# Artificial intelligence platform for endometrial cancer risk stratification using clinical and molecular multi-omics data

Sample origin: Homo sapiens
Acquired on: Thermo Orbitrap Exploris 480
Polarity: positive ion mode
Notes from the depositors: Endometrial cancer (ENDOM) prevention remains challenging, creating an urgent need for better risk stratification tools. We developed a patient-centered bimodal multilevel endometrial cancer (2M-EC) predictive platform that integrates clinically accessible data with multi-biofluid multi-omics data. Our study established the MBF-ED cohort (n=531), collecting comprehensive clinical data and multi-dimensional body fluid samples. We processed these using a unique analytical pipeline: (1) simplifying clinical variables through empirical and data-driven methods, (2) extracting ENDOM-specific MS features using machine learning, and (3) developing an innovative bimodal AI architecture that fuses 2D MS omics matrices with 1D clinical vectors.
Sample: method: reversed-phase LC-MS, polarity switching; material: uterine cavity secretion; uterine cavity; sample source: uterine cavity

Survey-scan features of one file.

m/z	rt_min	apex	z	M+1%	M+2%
310.235	7.70	8.4e5	-	-	-
603.407	7.70	7.7e5	-	-	-
617.414	7.70	6.3e5	3	111	-
608.414	7.71	8.9e6	3	105	-
280.264	7.71	6.6e6	1	17	-
320.256	7.71	5.9e6	1	19	-
665.444	7.71	4.6e6	1	35	-
135.084	7.71	2.8e6	-	-	-
288.254	7.71	2.4e6	-	-	-
903.605	7.71	2.1e6	2	81	-
643.462	7.71	1.5e6	-	-	-
263.237	7.71	1.4e6	1	24	-
73.388	7.71	1.3e6	-	-	-
681.418	7.71	9.1e5	1	47	-
610.400	7.71	8.8e5	3	65	-
245.227	7.71	6.9e5	-	-	-
538.350	7.71	5.7e5	-	-	-
267.157	7.71	5.7e5	-	-	-
881.591	7.72	2.9e6	2	90	-
612.413	7.72	1.7e6	2	73	-
602.739	7.72	8.7e5	-	-	-
159.149	7.72	7.7e5	-	-	-
1049.076	7.72	6.6e5	-	-	-
621.418	7.73	5.6e6	1	33	-
859.578	7.73	3.8e6	2	107	-
599.436	7.73	2.1e6	1	32	-
573.388	7.73	1.7e6	3	86	-
588.064	7.73	1.5e6	3	56	-
566.400	7.73	1.4e6	2	44	-
595.390	7.73	9.5e5	3	96	-
664.463	7.73	6.9e5	-	-	-
277.110	7.73	5.7e5	-	-	-
657.490	7.73	5.6e5	-	-	-
615.123	7.74	3.4e6	-	-	-
590.400	7.74	2.2e6	2	67	-
637.105	7.74	2.0e6	-	-	-
490.353	7.74	2.0e6	1	37	-
580.714	7.74	1.0e6	3	127	-
637.392	7.74	9.6e5	-	-	-
862.055	7.74	6.2e5	2	80	-
837.564	7.75	5.7e6	2	86	-
558.713	7.75	2.6e6	3	78	-
482.381	7.75	1.3e6	1	37	-
659.087	7.75	1.2e6	-	-	-
840.042	7.75	6.7e5	2	109	-
262.253	7.75	6.5e5	-	-	-
419.182	7.75	6.1e5	-	-	-
269.248	7.75	5.7e5	-	-	-
544.889	7.75	5.4e5	-	-	-
119.120	7.75	5.0e5	-	-	-
566.040	7.77	1.3e6	3	84	-
551.364	7.77	1.2e6	3	150	-
620.436	7.77	7.4e5	-	-	-
378.240	7.77	5.8e5	-	-	-
815.552	7.78	8.3e6	2	80	-
577.392	7.78	5.0e6	1	41	-
568.387	7.78	2.8e6	2	63	-
544.037	7.78	2.4e6	3	72	-
555.410	7.78	2.3e6	1	31	-
522.374	7.78	1.4e6	2	76	-
593.365	7.78	1.1e6	1	25	-
103.131	7.79	9.8e6	-	-	-
796.015	7.79	1.5e6	2	96	-
429.300	7.79	1.1e6	-	-	-
536.689	7.79	1.1e6	3	144	-
616.127	7.79	1.0e6	-	-	-
244.227	7.79	6.7e5	-	-	-
537.861	7.79	6.1e5	-	-	-
362.899	7.79	5.7e5	-	-	-
88.172	7.79	5.0e5	-	-	-
546.374	7.80	3.8e6	2	53	-
529.362	7.80	3.5e6	3	68	-
500.363	7.80	1.8e6	2	54	-
354.311	7.80	1.1e6	-	-	-
818.028	7.80	8.9e5	2	98	-
576.410	7.80	8.6e5	-	-	-
315.100	7.80	6.2e5	-	-	-
403.321	7.80	5.9e5	-	-	-
133.065	7.80	5.3e5	-	-	-
437.374	7.81	9.8e6	1	32	-
459.355	7.81	8.5e6	1	30	-
533.366	7.81	6.0e6	1	31	-
75.055	7.81	4.6e6	-	-	-
495.427	7.81	4.0e6	1	37	-
514.686	7.81	3.9e6	3	64	-
511.384	7.81	3.6e6	1	33	-
774.003	7.81	1.9e6	2	88	-
522.014	7.81	1.8e6	3	82	-
420.347	7.81	1.1e6	-	-	-
549.338	7.81	9.9e5	-	-	-
471.154	7.81	7.7e5	-	-	-
785.025	7.81	7.1e5	-	-	-
85.726	7.81	6.9e5	-	-	-
740.464	7.81	6.1e5	-	-	-
85.781	7.81	6.0e5	-	-	-
357.076	7.81	5.7e5	-	-	-
104.107	7.82	6.3e6	-	-	-
416.337	7.82	4.5e6	1	24	-
524.361	7.82	3.9e6	2	58	-
751.989	7.82	2.7e6	2	77	-
